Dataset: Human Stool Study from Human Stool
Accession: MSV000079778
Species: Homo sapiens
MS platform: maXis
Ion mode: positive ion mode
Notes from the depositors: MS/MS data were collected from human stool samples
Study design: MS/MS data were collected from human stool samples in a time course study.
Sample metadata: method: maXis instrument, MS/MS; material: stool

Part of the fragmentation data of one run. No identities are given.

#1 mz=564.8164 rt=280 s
305.1563 100
155.0695 89
437.2371 82
261.1327 74
207.0546 68
393.2021 58
349.1806 53
136.0743 48
277.0902 48
199.0948 46
177.1110 46
133.0858 45
542.2883 45
111.0472 43
295.1064 42
120.0798 42
394.2012 42
217.1019 41
134.0839 35
243.1166 35
371.1737 34
239.1493 34

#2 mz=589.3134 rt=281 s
589.3094 100
586.8041 40
587.3117 28
177.1127 21
586.3008 19
393.2078 16
305.1530 16
586.7276 14
173.0873 13
375.1969 13
207.0906 13
349.1936 13
437.2315 12
252.0882 12
391.1162 12
483.1545 12
449.8398 12
334.0777 12
383.1495 12
315.7172 12
463.3977 11
169.0985 11

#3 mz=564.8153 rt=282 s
133.0862 100
393.2039 82
542.2744 64
481.2603 53
155.0679 50
437.2276 49
217.1042 48
349.1824 42
542.7756 42
171.1102 41
350.1917 40
543.7761 40
261.1208 39
262.1292 39
339.2128 37
201.1187 37
277.0930 36
305.1572 36
233.0671 36
386.1122 35
261.1449 33
507.2780 33

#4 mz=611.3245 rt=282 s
611.3239 100
608.8163 25
609.3228 17
608.3184 17
481.2674 10
393.2043 10
587.3001 9
609.8204 8
437.2300 8
349.1846 7
189.0471 7
600.3498 6
361.1842 6
344.2137 6
435.2602 6
479.1170 6
327.8543 6
437.1064 6
556.9692 6
117.0883 5
161.0820 5
133.0839 5

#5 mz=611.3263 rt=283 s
611.3256 100
608.3046 15
133.0836 14
609.3196 12
261.1314 11
393.2136 10
349.1846 9
608.8184 8
136.0683 8
177.1111 7
498.2481 7
438.2405 7
405.1920 7
159.0901 7
555.0333 7
321.1190 7
305.1582 6
567.8156 6
481.2810 6
447.2044 6
470.2615 6
331.1232 6

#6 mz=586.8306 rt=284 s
133.0864 100
393.2061 87
217.1024 66
349.1817 59
261.1294 59
111.0447 54
437.2332 53
229.1541 49
182.0887 47
394.2150 45
262.1079 39
168.0996 39
585.2889 38
221.1381 36
489.2480 35
564.2881 35
265.1258 35
177.1133 33
438.2346 33
305.1574 32
283.1656 32
99.0578 30

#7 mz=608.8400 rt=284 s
437.2425 100
393.2085 86
244.1331 76
555.1129 72
177.1128 70
518.8445 69
195.1229 68
606.2788 67
485.2519 65
133.0861 63
470.2698 63
261.1293 61
375.1990 61
415.6619 58
349.1947 57
277.1125 54
344.1743 53
145.0770 52
422.2489 52
156.0826 51
166.0979 51
181.0506 50

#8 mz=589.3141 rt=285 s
589.3116 100
586.8026 28
586.3029 19
587.3106 13
393.2090 10
305.1577 9
349.1829 8
133.0856 7
437.2343 7
261.1327 6
136.0746 6
217.1033 6
177.1106 6
183.0746 6
120.0786 5
277.0977 5
331.1760 5
155.0694 5
111.0441 4
564.2850 4
199.0984 4
129.1041 4

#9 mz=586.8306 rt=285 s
305.1540 100
437.2396 98
349.1808 82
393.2059 79
261.1314 73
133.0864 66
144.0780 55
243.1263 55
119.0482 54
177.1089 50
564.2919 47
131.0674 44
262.1328 43
156.0734 41
564.7648 41
217.1031 40
155.0640 39
199.0995 38
229.1121 38
327.2967 36
351.1930 36
239.1089 35

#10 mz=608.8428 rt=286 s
177.1140 100
199.0986 53
133.0855 50
305.1642 44
586.3074 44
239.1494 43
155.0746 38
393.2151 37
437.2342 34
343.1753 33
125.0618 33
163.0744 30
137.0626 29
206.0650 29
349.1859 28
525.2853 28
468.2456 28
420.2478 27
355.1714 26
419.2211 26
438.2403 26
261.1280 25

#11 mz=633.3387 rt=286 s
633.3421 100
630.3326 15
630.8304 15
631.3408 10
437.2308 8
481.2657 7
575.2657 7
394.2093 6
199.0970 6
133.0849 6
611.3091 5
177.1101 5
349.1814 5
295.1407 5
393.2140 5
305.1584 5
270.0880 5
263.1152 4
476.2802 4
292.1331 4
159.0960 4
405.6844 4

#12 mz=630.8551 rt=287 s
437.2296 100
481.2638 97
133.0851 93
177.1089 76
305.1578 67
608.8264 65
349.1854 62
217.1039 61
95.0495 61
609.3159 61
129.1040 59
347.1683 56
261.1328 54
155.0661 53
575.2645 51
287.1449 50
393.2050 49
570.3290 49
258.1043 49
188.1041 48
188.0687 47
91.0443 43

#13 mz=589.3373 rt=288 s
133.0867 100
177.1104 97
155.0701 50
199.0948 45
375.2075 35
586.8054 34
586.3090 27
137.0566 23
437.2437 20
482.2619 20
287.1479 20
486.7264 20
349.1903 19
393.2031 19
111.0421 19
181.0823 19
131.0719 18
182.0672 18
139.0762 18
305.1500 18
447.1415 18
467.1837 18

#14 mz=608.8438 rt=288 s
437.2373 100
393.2095 91
345.1809 84
261.1297 79
133.0856 62
155.0702 61
349.1811 61
486.2550 56
470.2646 55
217.1059 49
481.2610 47
111.0448 44
525.2875 42
243.1208 41
331.1733 39
375.2083 38
343.1642 35
277.0953 32
471.2681 32
586.3002 31
189.0459 29
344.1652 28

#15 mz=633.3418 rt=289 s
633.3386 100
630.8257 30
133.0838 26
481.2618 20
177.1140 16
305.1637 16
233.0671 14
631.3331 13
630.3285 12
239.1482 11
608.8220 11
437.2326 10
526.3013 10
221.1344 10
567.3140 10
243.1221 10
99.0480 9
217.1025 9
618.9308 8
146.0916 8
264.0653 8
145.0641 8

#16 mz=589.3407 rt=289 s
133.0844 100
177.1127 42
239.1521 33
111.0449 27
199.0990 24
113.0591 22
586.7980 20
200.1023 19
331.1772 18
131.0698 18
166.0833 17
155.0690 17
586.3068 17
99.0427 17
305.1585 16
195.1200 16
437.2433 15
464.9266 14
175.0953 14
340.1690 14
205.1045 13
134.0896 13

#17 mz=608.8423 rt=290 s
470.2608 100
345.1821 95
133.0859 72
486.2586 66
177.1120 61
217.0992 52
261.1344 47
393.2086 44
471.2716 38
481.2625 33
349.1826 30
195.1214 28
586.2980 27
166.0861 25
487.2663 23
569.3326 23
285.1673 22
262.1283 21
142.0903 21
137.0609 21
327.2086 20
205.0988 20

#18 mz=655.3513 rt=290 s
655.3503 100
652.8430 12
437.2372 11
349.1818 11
133.0860 9
393.2117 9
653.3419 9
481.2634 8
652.3474 8
210.0849 7
525.2823 7
213.0977 6
215.0871 6
635.3063 6
630.3162 6
173.0790 5
305.1583 5
263.1310 5
609.3105 5
120.0789 5
137.0547 5
199.0916 5

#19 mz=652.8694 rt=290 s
133.0865 100
349.1837 79
437.2331 66
261.1312 57
481.2590 56
251.0811 50
482.2664 50
217.1032 50
597.2891 47
526.2938 43
305.1554 42
383.1403 42
175.0906 41
544.5979 36
243.1156 34
394.2266 32
292.1888 32
393.2109 32
376.1794 31
127.0772 30
348.9244 30
474.7587 30

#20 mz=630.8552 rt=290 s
133.0845 100
437.2311 56
608.8218 40
177.1111 37
306.1648 31
199.0999 30
493.2914 27
229.1490 26
305.1568 25
481.2633 25
570.3053 25
159.0844 24
113.0569 23
566.2813 23
393.2070 23
283.1721 23
507.2891 22
608.2996 22
575.3053 21
349.1824 21
609.3145 21
350.1772 21

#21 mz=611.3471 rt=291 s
470.2642 100
345.1823 89
486.2605 64
471.2651 33
608.8175 24
99.0446 23
608.3149 23
393.2157 22
487.2569 21
346.1843 20
133.0863 20
261.1338 17
481.2572 16
609.3051 16
166.0839 15
195.1171 14
217.1057 13
177.1119 12
327.2065 12
593.3282 11
283.1721 11
111.0440 11

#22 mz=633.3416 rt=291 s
633.3403 100
630.8308 15
133.0861 13
630.3258 11
305.1533 7
177.1139 7
393.2071 6
217.1078 6
631.8403 6
481.2601 6
243.1267 5
437.2434 5
349.1837 4
111.0441 4
199.0939 4
525.2835 4
631.3333 3
283.1089 3
120.0789 3
259.1183 3
438.2382 3
482.2711 3

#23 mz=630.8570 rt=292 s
133.0859 100
437.2339 95
349.1826 61
261.1282 59
305.1545 57
177.1119 55
393.2123 43
155.0705 36
608.3159 34
565.2797 33
277.0938 31
482.2641 29
481.2679 28
243.1204 27
608.8121 26
217.1089 24
525.2882 24
134.0873 22
521.2639 20
283.1767 19
199.0966 19
174.0808 18

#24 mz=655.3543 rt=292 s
655.3503 100
133.0851 31
177.1105 28
652.3425 26
393.2122 22
305.1564 17
331.2065 14
652.8459 14
481.2623 11
349.1866 11
195.1165 11
99.0460 10
437.2354 10
120.0797 10
525.2921 10
630.3370 10
217.1108 9
653.3459 9
131.0686 9
391.2014 9
653.8270 9
608.8199 9

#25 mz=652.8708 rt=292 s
133.0865 100
177.1121 53
393.2136 35
349.1805 33
113.0605 32
283.1718 31
437.2372 30
463.2562 30
131.0748 28
371.1769 27
239.1482 27
295.1578 25
305.1546 25
547.2730 25
155.0705 24
445.7471 24
269.1320 24
195.1227 23
630.8491 23
144.0757 22
371.2325 22
391.1825 22

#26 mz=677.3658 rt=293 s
677.3637 100
133.0865 17
674.8600 16
674.3544 12
261.1311 11
675.3534 10
305.1512 8
437.2354 8
525.2870 7
349.1823 6
590.8371 5
331.1750 5
526.2786 5
611.8077 5
481.2578 4
217.1033 4
633.3266 4
355.2014 4
375.1980 4
394.2102 4
543.2257 4
652.3402 4

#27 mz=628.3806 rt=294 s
437.2358 100
305.1559 86
481.2675 81
393.2200 79
120.0841 66
349.1794 65
525.2800 65
177.1114 58
217.1024 53
261.1326 53
412.1439 53
111.0432 51
371.1522 51
526.2712 51
166.0891 49
221.1373 49
381.9560 48
285.1461 47
626.3012 47
608.8322 45
331.6951 43
301.1643 42

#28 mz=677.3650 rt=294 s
677.3625 100
133.0855 18
674.3553 13
675.3568 11
177.1109 10
305.1537 8
481.2632 8
175.0985 7
437.2368 7
144.0756 6
569.3117 6
349.1806 6
394.2132 6
675.8588 6
261.1308 6
111.0433 5
674.8541 5
482.2797 5
393.2038 5
199.1029 5
501.7729 5
609.3220 5

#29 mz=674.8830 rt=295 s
133.0860 100
177.1085 72
437.2436 66
481.2704 65
111.0448 64
349.1831 59
394.2119 56
131.0711 52
609.3139 51
437.2302 50
239.1522 50
241.1087 49
263.1348 48
525.2850 47
137.0603 46
331.1788 46
393.2052 45
463.2610 44
305.1570 43
155.0682 42
199.0925 41
243.1242 40

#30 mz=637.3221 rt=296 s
344.1725 100
343.1650 47
637.3215 37
345.1758 25
469.2576 24
512.2379 16
470.2591 10
513.2463 6
271.1454 6
133.0872 5
329.1545 5
213.1558 5
633.8433 4
247.1357 3

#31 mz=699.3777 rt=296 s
699.3757 100
696.3718 19
696.8728 15
697.3656 12
481.2646 9
525.2899 7
305.1569 7
133.0862 7
219.1187 6
199.0904 5
409.1774 5
633.3463 5
652.3012 5
437.2321 4
668.5788 4
438.2373 4
217.1050 4
161.1123 4
243.1196 4
183.1106 4
391.1359 4
144.0805 4

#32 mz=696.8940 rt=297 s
437.2368 100
133.0860 88
177.1078 64
187.1026 38
481.2598 34
349.1808 34
633.3300 33
305.1603 33
393.2122 31
525.2859 29
217.1046 28
144.0781 28
261.1299 28
642.3209 27
239.1496 26
87.0845 25
467.3084 25
393.2735 25
515.9330 24
569.3002 24
630.8463 23
529.5303 22

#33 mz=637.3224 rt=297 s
344.1729 100
637.3218 38
343.1647 37
345.1750 23
469.2553 20
512.2386 8
470.2555 7
346.1781 6
513.2435 5
133.0861 5
634.3430 3
271.1429 3

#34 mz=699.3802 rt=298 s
699.3762 100
177.1134 19
696.3723 15
696.8734 13
133.0842 12
697.3542 10
481.2564 9
239.1417 7
199.0970 7
697.8712 7
437.2401 7
393.2124 7
652.3294 6
251.0762 6
283.1674 6
525.2950 6
569.3097 6
137.0836 5
305.1527 5
394.2056 5
287.1468 5
463.2609 5

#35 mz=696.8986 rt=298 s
133.0836 100
177.1077 53
305.1564 42
261.1274 32
393.1513 31
481.2582 31
437.2361 25
674.3498 25
482.2574 23
175.0933 23
371.2384 21
173.0813 21
155.0693 20
217.1075 20
477.2264 20
349.1883 18
438.2363 18
186.1247 18
508.2781 18
331.1728 18
526.8123 17
525.2830 17

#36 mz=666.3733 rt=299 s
481.2607 100
437.2367 89
133.0855 87
393.2088 51
349.1837 44
287.1537 36
525.2923 34
120.0783 34
551.2839 34
217.1038 34
331.1730 33
261.1296 33
622.0236 33
569.3263 30
591.2908 25
328.1926 24
438.2404 23
566.2631 23
482.2590 23
327.2020 23
111.0456 22
350.1788 21

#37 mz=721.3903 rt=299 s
721.3931 100
718.8742 20
718.3871 19
481.2655 15
393.2116 13
177.1125 12
217.1007 10
674.3279 10
655.3515 10
719.3785 9
261.1266 9
400.1621 8
133.0869 8
243.1212 7
305.1585 7
696.3604 7
663.3178 6
527.2864 6
189.0348 6
392.1534 6
472.1763 6
351.0439 6

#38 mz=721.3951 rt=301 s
721.3901 100
718.3839 22
133.0860 16
719.3859 13
525.2808 12
437.2347 11
718.8754 11
177.1089 10
481.2690 9
526.2798 9
376.1981 8
331.1751 8
685.9960 8
175.0906 7
349.1861 7
243.1242 7
520.9749 7
482.2658 7
608.3099 7
332.1767 7
479.2563 6
546.0554 6

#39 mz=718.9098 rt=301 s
133.0849 100
349.1839 47
481.2548 44
243.1269 44
393.2075 39
437.2346 35
177.1129 27
525.2830 24
175.0954 23
438.2401 22
482.2665 20
261.1291 20
136.0730 19
420.2215 19
239.1473 18
437.1992 18
569.3378 17
448.6602 16
113.0572 16
575.5913 16
569.2972 15
582.9925 15

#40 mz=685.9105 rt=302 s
481.2614 100
133.0855 91
393.2038 81
177.1114 55
349.1820 51
305.1568 44
437.2369 38
525.2845 33
137.0595 31
310.6959 30
614.3341 28
261.1254 27
389.2276 26
119.0495 24
217.1047 24
175.0965 24
635.3274 24
177.8632 23
245.1315 21
482.2744 20
195.1230 20
609.3039 20

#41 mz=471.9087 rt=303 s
345.1802 100
470.2666 44
166.0870 34
393.2062 23
346.1794 20
233.0715 18
344.1745 16
133.0810 14
251.0808 14
181.0381 14
273.0722 14
437.2328 14
471.9069 14
180.1082 14
277.1033 13
163.0254 13
285.1393 12
299.0638 12
207.0560 12
272.1542 11
179.0673 11
225.0892 10

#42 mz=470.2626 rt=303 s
345.1807 100
470.2669 37
346.1900 34
166.0862 28
133.0875 27
437.2296 20
233.0702 20
189.0451 20
229.0522 19
126.0954 19
120.0819 18
393.2058 18
344.1690 17
232.0975 16
287.0457 16
185.0578 15
293.0750 15
225.0296 14
394.2126 14
288.1413 14
139.0768 13
351.1671 13

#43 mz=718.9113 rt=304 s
133.0865 100
177.1128 56
349.1790 42
481.2628 41
437.2308 32
525.2889 32
463.2462 30
393.2065 24
173.0796 22
239.1511 21
283.1701 20
139.0760 20
419.2190 19
503.2388 19
111.0448 18
657.3680 18
569.3074 17
195.1209 17
655.3487 16
261.1297 16
287.1418 16
305.1564 15

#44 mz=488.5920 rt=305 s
196.1081 100
474.3553 90
137.0231 64
233.0692 60
361.1872 59
277.0988 56
178.0959 55
437.2372 54
486.5893 50
362.1844 49
486.9191 44
481.2702 44
345.1445 42
331.2105 41
197.0604 38
123.0482 37
488.5854 37
217.1038 35
251.0843 34
99.0429 33
261.1265 33
267.0585 33

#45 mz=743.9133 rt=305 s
743.9061 100
133.0856 38
177.1096 31
740.9054 26
195.1181 20
331.1820 19
349.1848 18
481.2530 17
377.1392 17
131.0714 15
375.1973 15
134.0878 15
155.0644 14
283.1713 14
437.2385 13
717.5840 12
419.2270 12
327.1991 12
339.2057 11
173.0790 11
490.1859 11
696.3464 11

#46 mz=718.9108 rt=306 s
133.0867 100
481.2596 48
349.1820 37
177.1114 33
305.1545 31
525.2844 29
131.0703 26
437.2379 25
261.1318 25
199.0929 24
331.1756 21
217.1003 20
393.2054 20
613.3397 18
201.1046 18
111.0419 17
181.0891 17
243.1145 17
156.0743 17
173.0825 17
269.1406 16
287.1462 16

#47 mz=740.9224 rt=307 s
133.0849 100
177.1126 45
481.2631 39
349.1815 32
155.0723 29
482.2666 26
129.0544 22
393.2091 19
525.2873 19
287.1478 19
569.3080 18
173.0807 17
438.2400 17
243.1226 17
437.2373 17
217.1067 16
199.0985 16
195.1174 16
243.1550 14
261.1339 13
718.3894 13
175.0947 13

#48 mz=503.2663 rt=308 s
437.2332 100
481.2598 67
503.2704 52
393.2095 47
501.2550 36
133.0851 35
501.5913 34
365.1484 31
214.0504 28
438.2362 26
345.1448 25
305.1589 23
120.0780 22
233.0712 22
99.0440 22
189.0403 22
273.1311 22
349.1770 20
159.0902 20
377.1422 20
177.1142 20
286.1773 19

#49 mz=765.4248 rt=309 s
765.4164 100
762.4102 19
762.9062 17
133.0845 16
177.1098 16
139.0804 14
763.4117 12
155.0722 11
111.0436 10
327.1998 10
569.3125 10
437.2348 9
481.2587 9
613.3441 8
261.1297 8
221.1400 8
763.8785 7
151.0948 7
419.2355 7
175.0906 7
561.2831 7
159.1013 7

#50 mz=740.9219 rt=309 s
133.0845 100
177.1123 100
221.1380 39
331.1751 37
349.1826 36
481.2643 32
243.1213 31
437.2324 29
201.1407 29
525.2791 27
181.0806 27
394.2070 24
155.0680 23
269.1312 23
111.0432 22
393.2113 22
261.1307 21
569.3138 20
137.0590 19
375.1994 18
287.1419 18
217.1083 17

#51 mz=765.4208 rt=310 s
765.4134 100
133.0844 17
762.9039 15
177.1107 14
763.4158 12
481.2588 12
762.4148 10
393.2002 10
287.1597 8
437.2354 8
349.1838 7
305.1509 7
525.2852 6
507.2693 6
199.0966 6
526.2892 6
762.1892 6
477.2355 5
169.1086 5
527.2949 5
374.0599 5
566.5083 5

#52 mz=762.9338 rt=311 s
133.0855 100
177.1105 44
481.2626 34
305.1550 33
437.2354 29
349.1827 28
393.2042 27
217.1021 23
151.0997 23
569.3138 20
343.1555 18
525.2869 18
155.0710 17
586.6978 17
374.1829 17
438.2382 17
440.2740 16
243.1196 15
416.2802 15
466.9595 15
418.9626 14
230.1100 14

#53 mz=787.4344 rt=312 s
787.4313 100
177.1113 33
133.0841 32
784.4210 26
261.1314 18
785.4280 16
199.0930 14
349.1873 12
481.2589 12
437.2277 10
525.2849 10
289.2083 9
221.1403 9
231.1247 9
287.1406 9
784.9262 8
526.2876 8
784.1210 8
126.0998 8
329.7212 8
677.1581 8
580.2692 8

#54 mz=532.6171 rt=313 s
437.2336 100
481.2579 95
532.6127 81
525.2934 75
438.2451 74
530.9454 65
349.1882 54
530.5997 52
217.1082 48
277.1022 48
523.2736 45
393.2068 42
305.1524 41
425.1580 41
133.0847 41
299.0739 40
381.1249 40
450.8394 37
178.7816 37
249.0423 37
321.1230 36
323.0545 36

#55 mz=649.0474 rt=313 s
133.0845 100
239.1500 44
195.1196 38
177.1126 34
393.2086 29
113.0626 25
569.3027 24
415.2596 21
437.2339 21
481.2650 21
419.2219 20
178.1125 18
246.1304 18
219.1229 16
382.1159 16
349.1799 15
261.1364 15
435.2322 14
331.8107 14
285.2567 14
175.0936 14
371.2266 14

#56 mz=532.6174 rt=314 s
530.6035 100
177.1116 84
393.2018 74
525.2810 66
147.0373 62
437.2354 60
481.2594 59
189.0429 51
277.0921 50
503.2447 46
349.1834 44
192.1164 43
425.1308 43
530.9367 42
138.0907 40
305.1505 40
180.1022 39
133.0838 37
349.6895 35
207.0513 34
233.0702 34
258.1190 30

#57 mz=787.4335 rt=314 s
787.4245 100
133.0880 17
177.1115 16
784.9296 14
784.4241 13
785.3983 11
331.1769 11
137.0583 10
180.1023 10
113.0616 10
766.9995 9
177.0596 9
763.4199 9
397.2531 8
685.6157 8
636.2944 8
404.1083 8
694.5029 8
258.1536 7
338.1226 7
349.1867 7
434.9811 7

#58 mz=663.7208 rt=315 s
133.0851 100
393.2115 29
437.2350 23
177.1114 21
137.0623 20
239.1469 19
221.1391 19
305.1581 18
337.1694 16
327.1975 16
481.2573 15
179.1033 15
131.0674 14
240.1496 14
194.0803 13
349.1814 13
371.2261 12
525.2863 12
155.1014 11
622.0314 11
357.1800 11
263.1372 11

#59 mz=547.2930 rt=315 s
437.2403 100
133.0826 86
349.1866 73
481.2590 63
545.6121 62
525.2897 58
144.0741 55
207.0541 48
545.2831 48
261.1277 44
419.2257 41
120.0773 40
164.0792 39
259.0857 39
111.0418 38
438.2310 38
527.3026 38
393.2047 38
303.2169 37
240.1148 37
394.2007 37
171.0765 35

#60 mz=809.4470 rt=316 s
809.4379 100
133.0844 44
177.1120 32
393.2058 21
305.1631 19
349.1899 18
437.2312 18
806.4518 17
807.4270 17
525.2912 16
481.2554 16
371.2173 13
227.0827 13
807.9222 13
658.5226 13
283.1759 12
331.1728 12
482.2476 12
113.0578 12
465.2739 12
281.1014 12
550.3326 12

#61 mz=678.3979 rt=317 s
133.0867 100
177.1110 69
415.2624 21
201.1103 20
481.2614 18
99.0428 17
437.2386 17
328.2071 16
195.1192 15
239.1553 14
120.0791 14
221.1374 13
526.2941 12
331.1728 12
199.0921 12
219.1202 12
178.1194 12
197.0800 12
283.1760 12
349.1801 11
420.2421 11
305.1537 11

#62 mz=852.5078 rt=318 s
852.5076 100
177.1107 5
133.0872 4
525.2893 4
850.9684 3
229.1512 3
669.3651 3
723.3831 3
436.7615 3
144.0804 3
518.5276 3
399.9515 3
566.8688 3
696.3534 3
850.4707 3
173.1208 3
230.1603 3
626.8931 3
799.3398 3
809.8382 3
634.2455 2
407.2352 2

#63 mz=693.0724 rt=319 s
133.0857 100
177.1106 68
371.2328 36
155.0697 34
569.3069 24
481.2685 23
195.1182 23
393.2042 22
305.1574 22
349.1838 22
283.1759 21
178.1099 21
381.0862 21
137.0602 20
239.1482 20
113.0599 20
437.2354 18
219.1179 18
415.2512 18
327.1972 17
417.2278 17
548.5571 17
